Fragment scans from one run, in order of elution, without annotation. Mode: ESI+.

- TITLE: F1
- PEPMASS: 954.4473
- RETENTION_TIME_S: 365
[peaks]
229.156	13
357.226	2
585.374	38
748.436	28
810.315	6
940.450	3
945.434	7
954.446	100
//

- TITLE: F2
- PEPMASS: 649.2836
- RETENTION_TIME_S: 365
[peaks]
70.065	9
229.155	13
649.282	100
//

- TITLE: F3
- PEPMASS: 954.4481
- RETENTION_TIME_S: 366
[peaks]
229.156	13
342.241	2
585.372	48
748.435	30
810.311	4
940.449	3
945.436	5
951.375	2
954.445	100
//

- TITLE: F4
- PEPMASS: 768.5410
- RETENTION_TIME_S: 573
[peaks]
376.260	43
393.286	16
398.242	100
//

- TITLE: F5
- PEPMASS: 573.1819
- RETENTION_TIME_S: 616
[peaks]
91.055	29
119.086	100
260.994	3
377.055	14
573.179	34
//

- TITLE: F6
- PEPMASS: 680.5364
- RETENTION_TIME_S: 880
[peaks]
115.087	6
231.143	8
350.259	44
353.266	100
515.395	22
//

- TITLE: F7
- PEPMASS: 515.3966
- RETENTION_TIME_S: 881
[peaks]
95.086	5
112.028	30
131.002	15
223.050	27
231.143	44
240.149	5
295.194	19
313.206	15
350.258	100
387.242	20
515.395	37
//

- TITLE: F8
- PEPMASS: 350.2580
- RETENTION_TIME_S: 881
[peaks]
71.085	7
95.085	16
112.028	32
131.002	90
295.194	59
313.207	42
350.258	100
//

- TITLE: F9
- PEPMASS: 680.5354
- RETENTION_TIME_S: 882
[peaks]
231.143	10
350.259	56
353.266	100
354.270	14
515.396	23
//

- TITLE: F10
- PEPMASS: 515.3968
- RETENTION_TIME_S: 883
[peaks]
71.085	5
95.086	6
112.028	41
121.034	3
131.002	21
223.049	28
231.143	53
240.149	8
295.194	23
313.205	18
331.216	14
350.258	100
387.242	24
515.395	37
//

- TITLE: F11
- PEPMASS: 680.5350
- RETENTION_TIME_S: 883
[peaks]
231.143	10
350.258	60
353.266	100
515.396	25
//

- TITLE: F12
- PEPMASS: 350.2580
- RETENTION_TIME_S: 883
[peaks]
81.070	9
95.086	16
112.028	35
131.002	90
223.050	20
295.195	58
313.204	42
331.216	35
350.258	100
//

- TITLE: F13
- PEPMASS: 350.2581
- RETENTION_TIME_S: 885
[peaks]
71.086	8
95.085	17
112.029	47
131.002	97
223.050	23
295.195	60
313.205	56
350.257	100
//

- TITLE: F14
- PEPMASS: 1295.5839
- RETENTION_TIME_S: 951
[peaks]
637.304	6
659.287	100
660.291	36
975.458	3
977.934	16
1293.599	6
1295.581	51
//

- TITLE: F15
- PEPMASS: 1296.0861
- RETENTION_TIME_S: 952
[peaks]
637.305	5
659.287	100
660.290	32
977.935	24
//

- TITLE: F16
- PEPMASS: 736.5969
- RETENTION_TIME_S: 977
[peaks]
245.159	5
378.290	40
381.297	100
557.443	19
//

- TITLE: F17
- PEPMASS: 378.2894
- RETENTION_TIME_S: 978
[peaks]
85.101	15
112.028	48
131.002	88
223.049	28
323.226	54
341.237	50
378.289	100
//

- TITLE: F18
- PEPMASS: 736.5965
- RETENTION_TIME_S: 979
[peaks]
245.159	4
378.290	37
381.298	100
557.442	18
//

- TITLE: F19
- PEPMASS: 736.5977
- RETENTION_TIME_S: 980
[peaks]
245.159	5
378.290	40
381.298	100
557.443	18
//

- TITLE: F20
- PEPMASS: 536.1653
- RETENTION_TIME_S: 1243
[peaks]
73.047	34
147.066	48
149.045	40
207.033	9
221.085	14
225.043	8
239.096	5
265.021	5
281.052	100
299.062	72
326.966	16
341.020	5
344.977	12
359.031	4
415.037	9
503.109	28
519.139	18
536.166	16
//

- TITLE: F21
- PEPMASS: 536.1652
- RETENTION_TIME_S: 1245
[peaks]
73.047	30
147.066	54
149.045	42
207.032	9
221.085	13
223.064	7
225.044	9
239.096	7
281.051	100
299.062	70
326.967	15
341.018	6
344.977	11
359.030	5
415.038	8
503.107	27
519.137	17
536.165	13
//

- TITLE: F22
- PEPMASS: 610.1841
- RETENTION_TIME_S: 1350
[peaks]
73.047	81
147.066	42
149.045	37
221.085	58
239.095	27
267.000	51
281.052	43
285.010	38
299.062	32
326.967	9
355.070	100
400.984	17
415.037	6
418.997	9
577.126	5
610.184	66
//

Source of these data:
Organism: Burkholderia cenocepacia
Mass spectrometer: impact II
Strain: K56-2
Time: 48 h
Treatment: vehicle (DMSO)
Medium: SCFM2
Extract: C18 solid-phase extraction
Data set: Burkholderia trimethoprim SCFM2vsLB
